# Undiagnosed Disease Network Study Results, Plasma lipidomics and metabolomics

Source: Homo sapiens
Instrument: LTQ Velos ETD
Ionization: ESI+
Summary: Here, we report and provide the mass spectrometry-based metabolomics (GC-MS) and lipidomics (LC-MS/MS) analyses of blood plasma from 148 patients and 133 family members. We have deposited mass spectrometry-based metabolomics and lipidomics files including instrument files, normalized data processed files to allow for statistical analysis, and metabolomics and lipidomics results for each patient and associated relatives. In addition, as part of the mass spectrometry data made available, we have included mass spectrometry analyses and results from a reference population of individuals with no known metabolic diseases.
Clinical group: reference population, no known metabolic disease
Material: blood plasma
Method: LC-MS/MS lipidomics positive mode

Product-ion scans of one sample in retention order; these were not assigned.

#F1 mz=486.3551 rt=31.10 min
peak 93.9858 / 30, peak 108.0109 / 32, peak 123.0424 / 49, peak 215.0917 / 35, peak 245.0534 / 37, peak 255.2334 / 63, peak 279.0753 / 33, peak 280.9819 / 37, peak 283.2638 / 100, peak 311.2941 / 64, peak 329.1725 / 75, peak 343.1278 / 51, peak 381.9156 / 41, peak 435.3259 / 33

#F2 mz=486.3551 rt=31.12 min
peak 123.0412 / 2, peak 227.1358 / 2, peak 264.2533 / 2, peak 311.3306 / 2, peak 326.3440 / 2, peak 327.1525 / 2, peak 337.3579 / 3, peak 342.2017 / 3, peak 343.1169 / 2, peak 344.3005 / 2, peak 354.1840 / 3, peak 355.2097 / 2, peak 371.7672 / 3, peak 395.9380 / 2, peak 398.3621 / 4, peak 399.2760 / 100, peak 401.1380 / 18, peak 404.1408 / 2, peak 409.2744 / 6, peak 423.3028 / 5, peak 424.4702 / 3, peak 426.1950 / 18, peak 427.4192 / 5, peak 428.3396 / 12, peak 439.4528 / 2, peak 440.4404 / 7, peak 441.5023 / 2, peak 442.5407 / 4, peak 444.4849 / 5, peak 450.3483 / 4, peak 451.3130 / 7, peak 467.6508 / 11, peak 468.3574 / 53, peak 469.4382 / 45, peak 477.5032 / 4, peak 478.2142 / 2

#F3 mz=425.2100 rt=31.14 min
peak 123.1425 / 6, peak 137.0404 / 6, peak 175.1614 / 4, peak 181.1698 / 4, peak 209.0606 / 4, peak 223.1609 / 4, peak 235.0444 / 5, peak 237.2252 / 4, peak 239.2162 / 5, peak 251.2138 / 4, peak 253.2020 / 6, peak 267.2931 / 4, peak 281.2727 / 9, peak 293.1631 / 4, peak 295.1695 / 15, peak 307.2646 / 5, peak 309.1042 / 6, peak 311.1842 / 5, peak 323.3882 / 4, peak 325.2485 / 4, peak 337.2571 / 11, peak 340.1570 / 5, peak 343.1537 / 6, peak 351.2053 / 10, peak 353.2377 / 4, peak 364.3623 / 5, peak 365.2473 / 100, peak 367.1996 / 19, peak 369.1372 / 5, peak 379.3623 / 7, peak 381.2573 / 10, peak 383.2026 / 10, peak 389.3036 / 10, peak 406.4467 / 19, peak 407.3483 / 60, peak 408.4484 / 23

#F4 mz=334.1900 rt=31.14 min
peak 92.9702 / 3, peak 104.9923 / 19, peak 105.1124 / 3, peak 109.9050 / 3, peak 119.0861 / 5, peak 120.0887 / 3, peak 209.1260 / 3, peak 215.1282 / 100, peak 215.1660 / 5, peak 240.2699 / 4, peak 241.2723 / 14, peak 298.3274 / 3, peak 316.1867 / 4, peak 316.2283 / 4, peak 334.1875 / 50

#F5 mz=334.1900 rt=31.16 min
peak 99.0507 / 13, peak 101.1298 / 11, peak 105.0376 / 5, peak 109.0457 / 13, peak 115.1005 / 12, peak 131.1722 / 8, peak 151.1328 / 9, peak 157.1905 / 5, peak 167.1335 / 5, peak 168.9917 / 16, peak 171.1113 / 11, peak 191.2326 / 6, peak 202.2363 / 7, peak 203.2215 / 12, peak 204.1331 / 5, peak 215.1269 / 83, peak 225.1999 / 8, peak 229.1182 / 6, peak 241.2991 / 12, peak 246.1236 / 11, peak 248.9803 / 15, peak 256.2910 / 5, peak 271.1981 / 8, peak 273.2249 / 8, peak 274.2043 / 41, peak 275.2521 / 12, peak 276.1700 / 12, peak 288.3099 / 11, peak 290.1674 / 5, peak 292.2231 / 20, peak 297.2019 / 6, peak 298.2456 / 9, peak 299.2305 / 20, peak 305.9999 / 12, peak 316.1904 / 100, peak 317.2665 / 73

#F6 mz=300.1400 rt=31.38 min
peak 124.0680 / 3, peak 127.0936 / 2, peak 143.0298 / 3, peak 168.1190 / 5, peak 169.1699 / 3, peak 186.1343 / 2, peak 195.1125 / 3, peak 197.9642 / 4, peak 199.1117 / 57, peak 200.1884 / 26, peak 204.1769 / 2, peak 211.1731 / 5, peak 215.1813 / 4, peak 225.0146 / 10, peak 238.1658 / 3, peak 242.1562 / 4, peak 243.1179 / 5, peak 244.0687 / 3, peak 254.1287 / 5, peak 256.1821 / 3, peak 257.2772 / 3, peak 258.1469 / 10, peak 259.0536 / 3, peak 265.2364 / 6, peak 266.1851 / 2, peak 272.2995 / 9, peak 281.3158 / 13, peak 282.1862 / 67, peak 283.2371 / 100

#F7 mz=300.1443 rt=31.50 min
peak 102.1185 / 2, peak 109.0849 / 3, peak 111.9991 / 2, peak 143.0945 / 2, peak 169.1556 / 4, peak 183.2315 / 2, peak 193.0255 / 2, peak 199.0746 / 49, peak 200.0755 / 21, peak 207.1741 / 2, peak 208.2619 / 2, peak 214.2342 / 2, peak 215.0619 / 3, peak 218.0699 / 3, peak 223.2164 / 4, peak 225.2878 / 10, peak 226.2248 / 3, peak 237.0246 / 3, peak 238.9747 / 3, peak 240.2074 / 15, peak 241.2764 / 5, peak 242.2461 / 4, peak 243.8408 / 6, peak 254.2511 / 7, peak 258.2648 / 6, peak 259.1166 / 5, peak 264.0515 / 4, peak 265.3237 / 7, peak 271.3160 / 3, peak 272.2064 / 4, peak 281.2193 / 11, peak 282.2292 / 74, peak 283.1441 / 100

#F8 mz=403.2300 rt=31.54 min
peak 283.2635 / 100, peak 284.2669 / 21, peak 384.2288 / 6

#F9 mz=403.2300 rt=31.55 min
peak 273.0673 / 3, peak 283.2665 / 100, peak 284.2795 / 23, peak 329.0882 / 26, peak 343.2086 / 3, peak 361.2070 / 4, peak 384.2985 / 6, peak 385.2787 / 12, peak 386.2599 / 2

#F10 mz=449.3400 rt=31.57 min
peak 85.1121 / 7, peak 133.0076 / 5, peak 141.1325 / 16, peak 207.2098 / 5, peak 221.0967 / 7, peak 239.1705 / 16, peak 263.1215 / 7, peak 289.0132 / 11, peak 290.2588 / 17, peak 291.2414 / 22, peak 299.3070 / 6, peak 309.2660 / 9, peak 319.2461 / 7, peak 331.2502 / 5, peak 335.1891 / 41, peak 337.2220 / 5, peak 345.0884 / 5, peak 347.3497 / 4, peak 349.2894 / 6, peak 360.3972 / 7, peak 361.2405 / 11, peak 364.2163 / 7, peak 369.4072 / 9, peak 375.1200 / 7, peak 386.2019 / 5, peak 387.2668 / 5, peak 389.1805 / 37, peak 391.2074 / 26, peak 393.2066 / 7, peak 403.3600 / 13, peak 404.1893 / 4, peak 405.3634 / 15, peak 413.2442 / 19, peak 430.6601 / 18, peak 431.3788 / 100, peak 432.2235 / 22

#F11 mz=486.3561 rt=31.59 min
peak 177.1351 / 3, peak 195.1783 / 3, peak 225.0658 / 3, peak 239.1645 / 4, peak 267.1826 / 3, peak 281.1386 / 4, peak 283.2144 / 5, peak 291.2109 / 3, peak 311.2592 / 4, peak 327.2901 / 4, peak 329.3216 / 3, peak 342.2778 / 3, peak 353.3259 / 5, peak 356.2406 / 4, peak 368.3476 / 4, peak 369.2967 / 3, peak 382.1938 / 3, peak 385.1320 / 3, peak 399.2022 / 100, peak 401.0581 / 17, peak 409.1355 / 3, peak 410.1726 / 3, peak 412.2505 / 3, peak 425.1349 / 6, peak 426.1396 / 17, peak 427.2812 / 6, peak 428.1905 / 6, peak 441.3852 / 7, peak 442.2861 / 5, peak 449.7701 / 4, peak 450.4558 / 6, peak 451.2342 / 9, peak 458.3485 / 6, peak 467.4885 / 17, peak 468.3725 / 58, peak 469.2787 / 56

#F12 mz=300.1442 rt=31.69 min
peak 81.0933 / 5, peak 102.1161 / 3, peak 125.1167 / 3, peak 129.1233 / 7, peak 143.0713 / 4, peak 146.0628 / 5, peak 155.1788 / 3, peak 168.1731 / 4, peak 179.0464 / 3, peak 193.1905 / 4, peak 199.0918 / 81, peak 200.1249 / 46, peak 211.1550 / 9, peak 213.9534 / 3, peak 222.2614 / 4, peak 226.2259 / 7, peak 236.2455 / 4, peak 238.1755 / 6, peak 240.2629 / 24, peak 241.2373 / 3, peak 242.0683 / 9, peak 243.1582 / 7, peak 244.1100 / 10, peak 253.1810 / 6, peak 254.2150 / 18, peak 255.1567 / 4, peak 255.9540 / 5, peak 258.2296 / 7, peak 264.3059 / 10, peak 265.2047 / 9, peak 271.2405 / 4, peak 272.1578 / 9, peak 276.9482 / 5, peak 281.1138 / 5, peak 282.2279 / 90, peak 283.1081 / 100

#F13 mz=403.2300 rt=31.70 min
peak 283.2635 / 100, peak 284.2668 / 22, peak 384.2279 / 6

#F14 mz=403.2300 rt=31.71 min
peak 283.3146 / 100, peak 284.3046 / 22, peak 329.1386 / 24, peak 343.2256 / 3, peak 361.2359 / 3, peak 384.3361 / 4, peak 385.3102 / 12, peak 386.3490 / 2

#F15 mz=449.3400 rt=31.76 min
peak 99.0783 / 6, peak 133.0547 / 5, peak 141.1824 / 16, peak 142.1729 / 11, peak 221.0846 / 5, peak 239.1248 / 19, peak 289.1747 / 10, peak 290.1711 / 12, peak 291.1099 / 20, peak 307.2885 / 6, peak 308.2130 / 6, peak 309.1651 / 8, peak 317.1688 / 4, peak 319.2487 / 9, peak 329.2084 / 6, peak 335.1466 / 36, peak 343.3363 / 6, peak 346.3032 / 4, peak 361.2205 / 14, peak 364.2108 / 8, peak 367.2131 / 7, peak 369.3840 / 15, peak 375.1595 / 9, peak 389.2092 / 34, peak 390.2088 / 4, peak 391.2236 / 24, peak 393.2826 / 6, peak 403.2971 / 11, peak 404.2498 / 5, peak 405.3625 / 13, peak 407.1851 / 6, peak 413.1953 / 17, peak 414.3282 / 8, peak 430.5251 / 18, peak 431.3547 / 100, peak 432.1885 / 25

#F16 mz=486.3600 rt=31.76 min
peak 98.9037 / 36, peak 161.0014 / 43, peak 163.0588 / 40, peak 231.1346 / 40, peak 253.1029 / 49, peak 255.2333 / 40, peak 274.2003 / 37, peak 283.2613 / 77, peak 337.1640 / 51, peak 343.1289 / 100, peak 343.2141 / 46, peak 402.9591 / 44

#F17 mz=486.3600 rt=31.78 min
peak 253.1774 / 3, peak 281.2301 / 3, peak 300.2260 / 2, peak 311.1141 / 3, peak 329.2208 / 2, peak 337.2784 / 4, peak 343.2464 / 5, peak 345.2790 / 3, peak 359.4112 / 3, peak 360.1909 / 3, peak 368.2106 / 3, peak 369.3869 / 3, peak 372.1716 / 3, peak 396.2807 / 2, peak 398.3881 / 3, peak 399.2615 / 100, peak 400.3633 / 4, peak 401.2831 / 17, peak 411.2546 / 3, peak 412.2769 / 4, peak 413.3264 / 3, peak 423.2530 / 3, peak 426.3145 / 16, peak 428.2780 / 9, peak 440.5027 / 6, peak 441.3312 / 3, peak 442.3272 / 5, peak 443.6699 / 2, peak 449.4801 / 3, peak 450.3824 / 7, peak 451.3045 / 14, peak 458.3320 / 3, peak 467.6816 / 9, peak 468.4131 / 47, peak 469.3211 / 52, peak 477.7177 / 9

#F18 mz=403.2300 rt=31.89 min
peak 283.2636 / 100, peak 284.2670 / 22, peak 384.2286 / 5

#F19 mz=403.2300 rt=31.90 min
peak 283.2884 / 100, peak 284.2783 / 19, peak 329.1218 / 26, peak 343.0764 / 3, peak 361.2713 / 3, peak 384.3662 / 5, peak 385.3469 / 11, peak 386.2673 / 3

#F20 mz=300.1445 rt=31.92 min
peak 109.0408 / 4, peak 124.0971 / 2, peak 166.0906 / 4, peak 168.0709 / 3, peak 170.2121 / 3, peak 198.1582 / 6, peak 199.0929 / 72, peak 200.1694 / 39, peak 201.1891 / 3, peak 203.2480 / 4, peak 212.2409 / 3, peak 214.8018 / 7, peak 217.9693 / 8, peak 223.2723 / 7, peak 225.2193 / 7, peak 237.1856 / 10, peak 238.2191 / 4, peak 240.1914 / 14, peak 241.1985 / 4, peak 242.1485 / 10, peak 243.2868 / 6, peak 244.1871 / 8, peak 247.1840 / 5, peak 254.2359 / 8, peak 255.2716 / 6, peak 257.2468 / 3, peak 258.2344 / 12, peak 259.1087 / 2, peak 264.2211 / 6, peak 265.2080 / 7, peak 268.2801 / 3, peak 269.9877 / 5, peak 272.2453 / 5, peak 273.2516 / 3, peak 282.2382 / 88, peak 283.1424 / 100

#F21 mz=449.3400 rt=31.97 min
peak 141.1799 / 14, peak 221.1783 / 5, peak 239.1561 / 11, peak 263.3314 / 5, peak 265.1475 / 4, peak 289.2166 / 10, peak 290.1882 / 13, peak 291.2122 / 15, peak 299.2956 / 5, peak 309.2324 / 9, peak 318.2136 / 4, peak 319.2728 / 5, peak 333.2047 / 4, peak 335.1428 / 37, peak 337.3105 / 5, peak 343.3561 / 4, peak 349.2037 / 9, peak 361.3620 / 12, peak 367.1754 / 6, peak 369.4033 / 10, peak 371.2959 / 4, peak 375.3126 / 7, peak 386.1510 / 4, peak 387.4299 / 7, peak 389.2885 / 44, peak 391.2584 / 22, peak 403.3819 / 9, peak 405.3188 / 9, peak 407.3453 / 8, peak 413.3621 / 16, peak 414.3290 / 4, peak 430.3219 / 12, peak 431.3747 / 100, peak 432.2573 / 16, peak 440.2251 / 4, peak 440.9354 / 4

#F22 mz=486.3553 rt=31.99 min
peak 163.9794 / 43, peak 222.9383 / 46, peak 255.2307 / 86, peak 265.8838 / 45, peak 281.1375 / 58, peak 283.2653 / 100, peak 284.8665 / 48, peak 311.2894 / 57, peak 343.1290 / 74, peak 359.1809 / 56, peak 368.9258 / 40, peak 373.8997 / 43, peak 401.4116 / 58, peak 410.6973 / 45, peak 411.1645 / 54, peak 412.8891 / 45

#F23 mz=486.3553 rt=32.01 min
peak 181.1854 / 3, peak 255.1951 / 3, peak 258.2228 / 2, peak 281.2180 / 2, peak 283.3226 / 5, peak 296.1218 / 4, peak 311.3271 / 5, peak 324.2339 / 4, peak 329.3574 / 4, peak 339.9839 / 3, peak 343.2379 / 5, peak 356.3424 / 4, peak 359.3092 / 2, peak 367.2299 / 4, peak 375.2693 / 4, peak 396.2891 / 5, peak 399.3411 / 100, peak 401.1021 / 23, peak 410.3509 / 3, peak 412.3808 / 3, peak 423.2699 / 6, peak 425.4461 / 6, peak 426.2343 / 10, peak 427.3765 / 4, peak 428.2364 / 11, peak 442.3408 / 4, peak 444.3607 / 6, peak 450.2322 / 6, peak 451.2467 / 16, peak 458.4375 / 3, peak 459.4087 / 3, peak 467.5121 / 6, peak 468.3619 / 50, peak 469.3172 / 57, peak 477.3029 / 8, peak 478.0350 / 2

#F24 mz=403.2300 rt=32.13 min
peak 283.3069 / 100, peak 284.2515 / 22, peak 329.1304 / 24, peak 343.1706 / 2, peak 361.2873 / 2, peak 384.3394 / 6, peak 385.2939 / 13, peak 386.2823 / 3

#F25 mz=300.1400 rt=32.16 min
peak 95.0705 / 2, peak 109.1022 / 4, peak 166.1954 / 2, peak 169.1266 / 6, peak 173.1894 / 2, peak 177.0889 / 3, peak 185.2328 / 2, peak 196.1315 / 3, peak 199.0855 / 43, peak 200.1336 / 20, peak 212.1721 / 4, peak 225.1346 / 5, peak 229.2299 / 3, peak 237.0898 / 3, peak 239.0574 / 5, peak 240.1359 / 21, peak 241.2633 / 3, peak 242.1608 / 6, peak 243.2936 / 5, peak 254.1406 / 10, peak 255.2149 / 3, peak 256.2919 / 7, peak 257.1884 / 4, peak 258.2047 / 11, peak 258.9926 / 4, peak 264.0484 / 3, peak 265.1452 / 6, peak 268.2571 / 4, peak 273.2440 / 3, peak 282.2016 / 69, peak 283.1494 / 100

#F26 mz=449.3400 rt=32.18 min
peak 123.1163 / 5, peak 133.0779 / 7, peak 141.1314 / 15, peak 142.1018 / 13, peak 219.1285 / 5, peak 239.1533 / 15, peak 289.2000 / 9, peak 290.1974 / 13, peak 291.2120 / 21, peak 299.2312 / 5, peak 307.2083 / 5, peak 308.2713 / 7, peak 309.1870 / 6, peak 319.2841 / 8, peak 333.0604 / 5, peak 335.1763 / 39, peak 337.3288 / 5, peak 347.3277 / 5, peak 361.2272 / 11, peak 364.1701 / 7, peak 367.2222 / 5, peak 369.3271 / 14, peak 375.3764 / 7, peak 387.3815 / 6, peak 389.1845 / 40, peak 390.1390 / 4, peak 391.3058 / 20, peak 403.2621 / 6, peak 404.4857 / 7, peak 405.3546 / 9, peak 407.1843 / 7, peak 413.1218 / 21, peak 414.2268 / 10, peak 431.3439 / 100, peak 432.2318 / 21, peak 440.3912 / 9

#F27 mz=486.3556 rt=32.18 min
peak 138.1559 / 48, peak 183.1080 / 48, peak 200.1627 / 51, peak 223.0928 / 47, peak 283.2622 / 92, peak 311.2976 / 97, peak 329.1744 / 60, peak 337.1580 / 60, peak 343.1276 / 100, peak 355.8230 / 42, peak 380.8529 / 52

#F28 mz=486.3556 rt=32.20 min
peak 195.1692 / 3, peak 283.3134 / 6, peak 310.1792 / 3, peak 327.0003 / 4, peak 328.2791 / 4, peak 329.2032 / 3, peak 337.1891 / 3, peak 340.3490 / 3, peak 343.1989 / 4, peak 351.2766 / 3, peak 355.2803 / 3, peak 356.2433 / 4, peak 367.2645 / 4, peak 382.1548 / 3, peak 383.2888 / 3, peak 398.2241 / 9, peak 399.2554 / 100, peak 399.9896 / 3, peak 401.2005 / 16, peak 404.2018 / 3, peak 409.4132 / 8, peak 411.3588 / 3, peak 413.2147 / 4, peak 415.4121 / 3, peak 426.2319 / 15, peak 427.4171 / 4, peak 428.3520 / 9, peak 441.3693 / 9, peak 442.3391 / 7, peak 443.5274 / 5, peak 450.2619 / 7, peak 451.2575 / 10, peak 467.4145 / 13, peak 468.4281 / 55, peak 469.2983 / 46, peak 478.1585 / 3

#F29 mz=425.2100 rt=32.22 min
peak 123.0594 / 6, peak 137.1472 / 4, peak 175.2150 / 3, peak 179.1693 / 3, peak 209.1566 / 3, peak 237.1394 / 4, peak 239.1518 / 4, peak 251.1500 / 5, peak 253.1908 / 3, peak 267.2533 / 6, peak 281.2514 / 8, peak 293.1333 / 4, peak 295.1779 / 13, peak 307.1879 / 3, peak 309.2440 / 3, peak 311.2508 / 4, peak 321.2740 / 3, peak 323.2798 / 5, peak 325.2498 / 3, peak 335.3228 / 4, peak 337.2951 / 11, peak 343.1573 / 5, peak 351.2469 / 5, peak 364.3714 / 4, peak 365.2200 / 100, peak 366.2669 / 4, peak 367.2482 / 13, peak 369.2921 / 4, peak 379.3601 / 7, peak 381.2956 / 4, peak 383.3082 / 7, peak 389.2714 / 9, peak 397.2078 / 4, peak 406.3299 / 13, peak 407.2963 / 57, peak 408.3589 / 25

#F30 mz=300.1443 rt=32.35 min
peak 95.1107 / 2, peak 101.1158 / 3, peak 128.1120 / 2, peak 144.0945 / 3, peak 169.1731 / 7, peak 179.1698 / 2, peak 187.1088 / 4, peak 192.9615 / 2, peak 199.0660 / 60, peak 200.1897 / 30, peak 205.1931 / 2, peak 210.1244 / 3, peak 211.1874 / 5, peak 212.0036 / 2, peak 215.0393 / 4, peak 225.2654 / 8, peak 228.1870 / 5, peak 240.2777 / 18, peak 241.1772 / 4, peak 243.1321 / 5, peak 244.1630 / 4, peak 256.2347 / 2, peak 258.2744 / 6, peak 263.2615 / 2, peak 264.1068 / 5, peak 265.1924 / 7, peak 268.3309 / 4, peak 271.2655 / 3, peak 272.2272 / 3, peak 273.2079 / 5, peak 276.9394 / 2, peak 281.3455 / 11, peak 282.2932 / 70, peak 283.1830 / 100

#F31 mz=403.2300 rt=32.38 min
peak 273.0988 / 2, peak 283.3197 / 100, peak 284.2978 / 23, peak 313.3230 / 2, peak 329.1583 / 25, peak 343.2724 / 3, peak 361.3650 / 3, peak 384.3232 / 3, peak 385.3272 / 11, peak 386.3552 / 3

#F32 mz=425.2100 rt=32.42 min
peak 123.1456 / 6, peak 137.0904 / 3, peak 175.1637 / 3, peak 179.1328 / 4, peak 181.0488 / 4, peak 195.1548 / 5, peak 209.2242 / 4, peak 223.0980 / 4, peak 235.1624 / 3, peak 237.1900 / 7, peak 239.0983 / 5, peak 251.1498 / 3, peak 267.1316 / 5, peak 281.0854 / 9, peak 293.1549 / 6, peak 295.1847 / 16, peak 309.2248 / 4, peak 311.0749 / 6, peak 323.2906 / 4, peak 325.2741 / 4, peak 335.3857 / 3, peak 337.3075 / 11, peak 343.1244 / 5, peak 351.3201 / 6, peak 363.2778 / 4, peak 365.1907 / 100, peak 366.2816 / 3, peak 367.1511 / 14, peak 369.2309 / 5, peak 379.1974 / 7, peak 381.2776 / 5, peak 383.2639 / 8, peak 389.3763 / 7, peak 406.3762 / 10, peak 407.2798 / 59, peak 408.2921 / 24

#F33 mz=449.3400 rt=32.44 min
peak 133.1394 / 7, peak 142.1741 / 17, peak 165.1040 / 5, peak 235.1611 / 6, peak 239.1084 / 12, peak 265.2188 / 7, peak 277.3377 / 6, peak 289.1318 / 13, peak 290.2169 / 14, peak 291.2444 / 19, peak 295.2597 / 6, peak 309.2646 / 9, peak 319.3281 / 10, peak 321.2201 / 9, peak 333.2376 / 7, peak 335.2040 / 37, peak 337.2554 / 6, peak 347.3789 / 5, peak 349.1943 / 10, peak 361.3229 / 12, peak 364.2222 / 6, peak 367.2687 / 5, peak 369.2752 / 18, peak 375.2906 / 6, peak 377.2338 / 6, peak 389.2528 / 48, peak 390.2188 / 5, peak 391.3251 / 31, peak 403.2514 / 14, peak 405.3000 / 13, peak 406.9968 / 10, peak 407.9910 / 7, peak 413.3482 / 16, peak 414.3159 / 6, peak 431.3698 / 100, peak 432.2318 / 21

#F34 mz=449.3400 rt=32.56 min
peak 133.1634 / 4, peak 141.1438 / 20, peak 142.1853 / 13, peak 207.2053 / 5, peak 235.2393 / 6, peak 239.1530 / 17, peak 249.1510 / 5, peak 263.1762 / 7, peak 277.2710 / 4, peak 289.2309 / 7, peak 290.2464 / 14, peak 291.2066 / 19, peak 299.3512 / 7, peak 305.3204 / 5, peak 308.3224 / 6, peak 309.2684 / 10, peak 331.2451 / 7, peak 333.2814 / 5, peak 335.2381 / 45, peak 337.2969 / 4, peak 346.3798 / 5, peak 349.2643 / 8, peak 361.2878 / 13, peak 367.2548 / 9, peak 369.3105 / 10, peak 375.3357 / 8, peak 389.2293 / 43, peak 391.2607 / 23, peak 403.3169 / 11, peak 405.4030 / 14, peak 407.3041 / 5, peak 413.3188 / 17, peak 414.2672 / 8, peak 431.3672 / 100, peak 432.3277 / 24, peak 440.6716 / 8

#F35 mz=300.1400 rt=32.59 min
peak 125.1042 / 2, peak 150.1123 / 2, peak 169.1533 / 4, peak 170.0723 / 3, peak 185.1603 / 3, peak 189.1293 / 3, peak 197.2515 / 3, peak 198.1645 / 3, peak 199.0573 / 75, peak 200.0710 / 40, peak 204.0398 / 2, peak 212.1659 / 3, peak 217.1620 / 2, peak 225.1778 / 7, peak 227.0327 / 2, peak 240.1705 / 26, peak 241.2555 / 4, peak 242.0640 / 4, peak 244.0015 / 4, peak 253.1164 / 2, peak 256.2520 / 6, peak 258.2924 / 10, peak 259.0779 / 2, peak 264.1695 / 9, peak 272.2379 / 3, peak 281.2725 / 3, peak 282.2309 / 73, peak 283.1423 / 100, peak 288.1801 / 2

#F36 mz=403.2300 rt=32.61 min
peak 273.0919 / 2, peak 283.2460 / 100, peak 284.2316 / 21, peak 313.3625 / 2, peak 329.1104 / 24, peak 343.1596 / 2, peak 361.1792 / 4, peak 384.3807 / 5, peak 385.2995 / 10

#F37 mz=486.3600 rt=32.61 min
peak 102.0258 / 73, peak 119.0150 / 54, peak 123.9698 / 55, peak 157.1917 / 62, peak 208.8350 / 57, peak 265.1407 / 75, peak 281.1367 / 68, peak 283.2622 / 100, peak 311.7477 / 66, peak 317.0081 / 61, peak 329.1699 / 73, peak 343.1304 / 98, peak 354.2112 / 68, peak 401.1588 / 70, peak 468.4321 / 71, peak 468.5280 / 63

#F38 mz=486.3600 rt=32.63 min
peak 245.2506 / 2, peak 255.2931 / 2, peak 283.2292 / 4, peak 311.2900 / 4, peak 314.3833 / 2, peak 326.1268 / 2, peak 328.2782 / 2, peak 337.3128 / 3, peak 343.1136 / 2, peak 354.1287 / 2, peak 355.3250 / 3, peak 367.3889 / 4, peak 372.1158 / 4, peak 396.2149 / 3, peak 397.1854 / 4, peak 398.3581 / 5, peak 399.2704 / 100, peak 401.0600 / 12, peak 401.9074 / 2, peak 409.3138 / 3, peak 410.2700 / 4, peak 415.3185 / 2, peak 425.4657 / 5, peak 426.1791 / 15, peak 428.2269 / 7, peak 440.2676 / 5, peak 441.3217 / 6, peak 442.3252 / 6, peak 450.1811 / 4, peak 451.1793 / 9, peak 459.2937 / 3, peak 467.4304 / 7, peak 468.3755 / 38, peak 469.2894 / 47, peak 477.3121 / 5, peak 477.9597 / 6

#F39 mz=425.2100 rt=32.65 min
peak 123.1342 / 5, peak 137.0203 / 3, peak 181.1435 / 3, peak 193.2382 / 3, peak 209.0180 / 3, peak 223.1637 / 3, peak 237.1314 / 5, peak 239.1495 / 5, peak 241.2077 / 3, peak 251.2321 / 5, peak 253.1790 / 4, peak 265.2245 / 3, peak 267.2196 / 4, peak 281.2001 / 5, peak 293.2423 / 4, peak 295.2041 / 12, peak 307.1923 / 3, peak 309.1703 / 4, peak 311.2069 / 5, peak 313.2832 / 3, peak 323.2580 / 4, peak 337.3029 / 8, peak 343.2452 / 7, peak 351.1506 / 7, peak 363.3271 / 3, peak 365.1958 / 100, peak 366.3214 / 4, peak 367.1990 / 11, peak 369.2589 / 3, peak 379.3385 / 7, peak 381.3211 / 5, peak 383.3532 / 3, peak 389.1296 / 11, peak 406.3867 / 13, peak 407.2872 / 55, peak 408.3399 / 23

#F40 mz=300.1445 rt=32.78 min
peak 100.0615 / 2, peak 110.1001 / 2, peak 123.0560 / 3, peak 127.9736 / 3, peak 142.0074 / 2, peak 143.1465 / 3, peak 168.1326 / 4, peak 169.1277 / 4, peak 196.1584 / 3, peak 199.0525 / 57, peak 200.1270 / 33, peak 201.1781 / 3, peak 211.1448 / 4, peak 214.2674 / 2, peak 215.0015 / 7, peak 222.1033 / 6, peak 225.1441 / 3, peak 228.1757 / 5, peak 237.2962 / 3, peak 238.2785 / 3, peak 240.1899 / 20, peak 241.1765 / 10, peak 242.0931 / 4, peak 243.1347 / 3, peak 244.1431 / 3, peak 253.1959 / 4, peak 254.1987 / 10, peak 256.2851 / 6, peak 257.0822 / 3, peak 258.2267 / 20, peak 259.1619 / 6, peak 264.1063 / 6, peak 265.1087 / 9, peak 273.3258 / 3, peak 282.3250 / 83, peak 283.1655 / 100
